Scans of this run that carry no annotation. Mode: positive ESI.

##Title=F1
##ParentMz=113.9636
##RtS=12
(81.0447,27)
(82.0519,16)
(83.0601,59)
(93.0444,47)
(94.0475,5)
(95.0585,8)
(110.0703,100)
(111.0726,7)

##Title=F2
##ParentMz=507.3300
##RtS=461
(155.0112,4)
(184.0743,11)
(338.3070,12)
(507.3303,100)

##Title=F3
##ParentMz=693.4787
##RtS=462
(184.0730,21)
(186.0803,2)
(693.4755,100)

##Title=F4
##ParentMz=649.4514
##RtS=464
(124.9996,2)
(184.0724,31)
(185.0789,4)
(649.4497,100)

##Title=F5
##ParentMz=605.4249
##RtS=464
(184.0723,12)
(185.0747,1)
(465.3671,1)
(605.4235,100)

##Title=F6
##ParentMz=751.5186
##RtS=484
(184.0736,16)
(283.0205,11)
(291.2288,5)
(489.3514,9)
(749.3870,11)
(751.5193,100)

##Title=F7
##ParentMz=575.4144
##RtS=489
(337.2040,3)
(575.4146,100)

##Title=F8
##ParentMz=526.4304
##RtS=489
(89.0583,46)
(133.0862,100)
(177.1150,30)
(184.0753,32)
(327.1988,45)
(523.6004,25)

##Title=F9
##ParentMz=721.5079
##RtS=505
(184.0737,16)
(282.2794,3)
(577.5103,3)
(578.5124,3)
(721.5088,100)

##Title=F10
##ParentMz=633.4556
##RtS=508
(184.0730,12)
(244.1559,3)
(353.2639,2)
(633.4575,100)

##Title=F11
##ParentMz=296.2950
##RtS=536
(278.2831,18)
(296.2957,100)

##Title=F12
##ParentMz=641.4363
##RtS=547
(640.9256,6)
(641.3196,5)
(641.4363,100)

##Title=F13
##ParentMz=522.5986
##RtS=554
(184.0704,30)
(270.3181,7)
(381.3344,6)
(522.5988,100)

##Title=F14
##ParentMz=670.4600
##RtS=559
(184.0733,16)
(667.4093,9)
(670.4571,100)

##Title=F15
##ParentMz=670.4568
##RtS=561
(184.0731,19)
(667.4115,6)
(670.4569,100)

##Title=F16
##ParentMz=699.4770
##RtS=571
(184.0733,16)
(308.2977,2)
(313.2736,3)
(339.2877,5)
(699.4797,100)

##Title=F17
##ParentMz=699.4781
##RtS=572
(184.0744,17)
(325.2714,3)
(339.2899,12)
(561.5214,3)
(605.5492,3)
(699.4762,100)

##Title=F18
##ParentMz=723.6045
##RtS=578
(155.0107,5)
(184.0723,100)
(185.0777,6)
(339.2660,6)
(361.2749,6)
(720.6119,5)
(721.6013,5)
(723.6060,89)

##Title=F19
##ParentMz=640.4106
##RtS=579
(617.4119,6)
(618.4056,5)
(637.3528,5)
(640.4140,100)

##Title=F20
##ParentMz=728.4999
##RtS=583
(135.1173,3)
(155.0092,2)
(163.1474,2)
(184.0738,28)
(279.2705,2)
(292.3008,3)
(335.2592,8)
(339.2918,36)
(340.2927,13)
(390.2744,3)
(391.2781,3)
(585.4976,2)
(587.5450,4)
(728.5002,100)

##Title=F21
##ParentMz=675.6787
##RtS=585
(125.0946,4)
(135.1176,4)
(139.1111,4)
(184.0732,93)
(184.1707,5)
(185.0780,4)
(303.3058,12)
(321.3148,22)
(322.3183,5)
(338.3422,100)
(339.3451,21)

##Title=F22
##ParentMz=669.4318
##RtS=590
(184.0709,13)
(311.3009,6)
(646.9296,6)
(647.4455,5)
(667.4054,25)
(669.4316,100)

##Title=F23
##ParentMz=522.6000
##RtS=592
(184.0739,21)
(185.0781,3)
(381.3277,2)
(522.5974,100)

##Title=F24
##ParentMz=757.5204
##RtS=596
(184.0736,100)
(185.0771,5)
(740.5587,9)
(757.5220,37)

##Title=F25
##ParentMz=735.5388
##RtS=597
(108.0867,13)
(115.0754,5)
(117.0909,12)
(137.1045,5)
(157.1215,9)
(175.1328,7)
(184.0730,100)
(185.0781,11)
(282.2799,6)
(313.2793,4)
(341.3040,4)
(591.5377,6)
(732.5517,7)
(733.5482,6)

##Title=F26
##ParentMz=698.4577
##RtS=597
(184.0739,39)
(185.0765,3)
(339.2875,8)
(364.2562,4)
(561.5267,3)
(638.4567,3)
(639.4526,2)
(675.4446,7)
(675.9490,5)
(695.5009,2)
(698.4520,100)

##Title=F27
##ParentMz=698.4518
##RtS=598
(184.0734,58)
(339.2871,6)
(675.4500,5)
(675.9513,4)
(698.4524,100)

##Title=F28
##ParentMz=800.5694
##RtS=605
(184.0731,100)
(185.0767,6)
(341.3049,12)
(625.5201,10)

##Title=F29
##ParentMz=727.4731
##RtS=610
(109.0963,4)
(184.0734,20)
(305.2879,5)
(308.2968,4)
(337.2759,6)
(339.2903,71)
(340.2928,20)
(341.2989,4)
(390.2766,15)
(587.5377,7)
(588.5478,4)
(704.4687,4)
(704.9750,4)
(727.4733,100)

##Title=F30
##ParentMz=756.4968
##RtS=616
(184.0731,86)
(185.0738,4)
(277.2177,4)
(307.3004,4)
(335.2604,23)
(336.2607,4)
(392.2950,5)
(617.5151,8)
(618.5178,5)
(756.4929,100)

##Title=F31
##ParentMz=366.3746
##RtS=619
(81.0720,38)
(83.0854,47)
(97.1004,83)
(102.0922,40)
(107.0838,36)
(121.1008,43)
(125.0955,37)
(135.1163,73)
(144.1388,47)
(149.1331,72)
(256.2607,100)
(331.3379,61)
(349.3472,39)
(366.3774,85)

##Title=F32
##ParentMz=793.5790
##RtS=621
(108.0875,4)
(175.1330,4)
(184.0736,100)
(185.0766,7)
(333.2822,4)
(390.2811,6)
(407.3166,20)
(487.2827,6)
(605.5507,16)
(606.5507,6)
(651.5367,5)
(655.5687,7)
(656.5588,5)

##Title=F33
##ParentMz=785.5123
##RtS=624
(184.0733,100)
(785.5168,51)

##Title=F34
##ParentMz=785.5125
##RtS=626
(184.0735,87)
(185.0768,6)
(603.5391,4)
(785.5154,100)

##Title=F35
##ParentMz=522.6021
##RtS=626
(184.0735,24)
(190.9018,3)
(520.5816,2)
(522.5972,100)

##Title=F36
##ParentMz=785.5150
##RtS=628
(184.0727,83)
(185.0771,4)
(603.5320,4)
(605.5499,4)
(763.0097,4)
(785.5138,100)

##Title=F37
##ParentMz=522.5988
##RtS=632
(184.0737,19)
(190.9013,3)
(270.3178,2)
(271.3220,2)
(520.5793,3)
(522.6002,100)

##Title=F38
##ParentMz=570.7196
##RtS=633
(184.0731,8)
(570.7199,100)

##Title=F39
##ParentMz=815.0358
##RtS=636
(184.0735,90)
(185.0766,6)
(815.0381,100)

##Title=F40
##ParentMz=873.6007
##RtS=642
(157.1027,1)
(184.0727,5)
(233.1745,1)
(447.2929,1)
(563.3936,1)
(621.4202,1)
(737.5072,1)
(786.5106,1)
(873.6025,100)

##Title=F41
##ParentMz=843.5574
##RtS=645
(87.0429,2)
(184.0718,8)
(417.2494,2)
(475.2891,2)
(476.2928,1)
(533.3353,2)
(591.3704,3)
(649.4206,2)
(765.4949,1)
(820.5561,2)
(821.0696,3)
(821.5707,1)
(841.5616,2)
(843.5565,100)

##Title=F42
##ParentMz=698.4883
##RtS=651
(120.0875,5)
(184.0728,29)
(698.4891,100)

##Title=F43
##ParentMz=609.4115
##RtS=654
(282.2798,4)
(389.2478,4)
(607.5283,6)
(609.4133,100)

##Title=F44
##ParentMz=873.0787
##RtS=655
(87.0437,1)
(157.1188,1)
(184.0724,3)
(229.1447,1)
(417.2467,2)
(475.2933,3)
(533.3276,2)
(601.5181,3)
(602.5268,1)
(649.4138,2)
(707.4564,2)
(765.4980,2)
(870.6065,1)
(873.0784,100)

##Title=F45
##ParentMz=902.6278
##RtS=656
(117.0885,2)
(177.1183,2)
(389.2514,2)
(601.5199,2)
(737.4957,1)
(795.5585,1)
(872.5801,1)
(873.0825,3)
(902.6247,100)

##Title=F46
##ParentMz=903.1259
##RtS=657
(117.0895,2)
(186.1227,2)
(206.1435,1)
(389.2553,1)
(447.2939,3)
(563.3799,2)
(601.5215,1)
(626.5220,1)
(679.4437,2)
(737.5041,1)
(872.5784,2)
(900.5693,1)
(901.6124,7)
(903.1243,100)

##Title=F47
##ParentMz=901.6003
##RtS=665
(87.0426,1)
(157.1241,2)
(200.1203,2)
(296.0521,2)
(417.2413,1)
(475.2894,2)
(533.3340,2)
(591.3705,3)
(649.4145,2)
(707.4513,2)
(765.5042,1)
(823.5442,1)
(899.6282,2)
(901.5991,100)

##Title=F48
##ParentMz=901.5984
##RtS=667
(99.0788,1)
(341.1964,1)
(417.2557,2)
(475.2894,2)
(533.3264,2)
(591.3785,2)
(649.4127,2)
(650.4152,1)
(707.4554,2)
(708.4642,1)
(765.5018,2)
(899.1158,1)
(899.6166,1)
(901.6004,100)

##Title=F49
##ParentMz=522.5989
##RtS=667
(184.0743,4)
(381.3235,3)
(522.5992,100)

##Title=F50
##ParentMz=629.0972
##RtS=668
(380.2454,3)
(447.2931,2)
(626.3949,3)
(629.0936,100)

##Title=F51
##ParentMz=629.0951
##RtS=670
(380.7562,2)
(389.2513,2)
(438.2921,1)
(447.2928,1)
(496.3293,1)
(505.3374,1)
(563.3688,2)
(585.3995,1)
(585.5322,1)
(621.4174,2)
(629.0956,100)

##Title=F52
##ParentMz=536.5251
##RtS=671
(109.1007,5)
(240.2666,10)
(280.3039,8)
(282.2767,16)
(299.3027,4)
(318.7913,6)
(336.8063,5)
(381.7979,10)
(426.8004,7)
(471.7947,6)
(502.5377,4)
(533.4943,5)
(536.5214,100)

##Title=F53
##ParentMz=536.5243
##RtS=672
(240.2633,5)
(280.3040,10)
(281.2947,7)
(282.2823,16)
(318.7860,5)
(336.7960,4)
(379.7984,6)
(381.7992,8)
(408.7831,4)
(426.8022,7)
(536.5244,100)

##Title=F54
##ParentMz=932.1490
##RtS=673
(157.0989,1)
(186.1259,2)
(679.4613,2)
(929.6459,1)
(930.6209,34)
(932.1476,100)

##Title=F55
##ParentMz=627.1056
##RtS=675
(133.9733,13)
(389.2536,17)
(409.2658,22)
(447.2881,16)
(563.3826,17)
(613.4072,13)
(623.3877,27)
(624.0361,100)
(624.3790,50)
(625.0380,21)
(625.3057,30)
(625.3964,21)

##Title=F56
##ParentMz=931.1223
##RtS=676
(87.0425,1)
(175.1298,1)
(417.2442,1)
(475.2851,1)
(591.3713,2)
(649.4182,1)
(707.4554,2)
(765.4888,1)
(766.4987,2)
(823.5333,1)
(823.5710,1)
(928.1534,2)
(928.6445,2)
(931.1234,100)

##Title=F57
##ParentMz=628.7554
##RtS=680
(510.3347,7)
(612.7506,6)
(613.0858,7)
(625.3833,16)
(628.7551,100)

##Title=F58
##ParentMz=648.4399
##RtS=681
(645.5546,4)
(648.4442,100)

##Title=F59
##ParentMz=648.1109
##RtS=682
(505.3385,2)
(648.1071,100)

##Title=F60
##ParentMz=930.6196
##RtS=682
(534.3468,3)
(766.4758,5)
(930.6217,100)

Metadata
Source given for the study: food metagenome
Instrument: maXis
Method: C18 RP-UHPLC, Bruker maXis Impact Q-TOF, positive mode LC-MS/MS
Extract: ethanol
Material: food and beverage
Data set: Global Foodomics dataset 3500
